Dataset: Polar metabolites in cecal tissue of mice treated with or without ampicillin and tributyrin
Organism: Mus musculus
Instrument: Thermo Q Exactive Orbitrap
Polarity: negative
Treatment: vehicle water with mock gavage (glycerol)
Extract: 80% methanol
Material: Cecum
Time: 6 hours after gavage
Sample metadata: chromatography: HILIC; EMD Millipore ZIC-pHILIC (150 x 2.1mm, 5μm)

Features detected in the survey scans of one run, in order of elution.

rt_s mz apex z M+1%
342 94.041 6.6e4 - -
342 172.063 6.5e4 - -
342 171.012 5.8e4 - -
342 120.020 5.5e4 - -
342 189.078 5.0e4 - -
342 213.089 4.9e4 - -
342 119.062 4.3e4 - -
342 200.094 4.1e4 - -
342 183.067 4.1e4 - -
342 108.040 4.1e4 - -
342 79.957 4.0e4 - -
342 135.056 3.9e4 - -
342 158.047 3.8e4 - -
342 117.021 3.7e4 - -
342 174.079 3.6e4 - -
342 119.025 3.4e4 - -
342 590.064 2.4e5 1 21
342 617.274 7.1e4 1 39
342 751.046 3.7e4 - -
342 749.049 3.5e4 - -
342 582.283 3.5e4 1 27
344 72.992 1.5e5 - -
344 115.004 3.8e4 - -
344 594.058 8.0e4 1 30
344 544.268 6.3e4 - -
344 585.306 5.0e4 1 29
346 126.987 2.1e5 - -
346 234.064 1.0e5 - -
346 247.072 5.0e4 - -
346 206.082 5.0e4 - -
346 271.192 4.2e4 - -
346 483.275 4.4e4 - -
347 159.103 2.6e5 1 9
347 353.034 2.0e5 1 21
347 290.136 8.4e4 - -
347 172.098 6.4e4 - -
348 537.289 4.9e4 - -
348 469.136 3.8e4 - -
348 779.582 3.7e4 - -
349 360.239 2.4e5 1 20
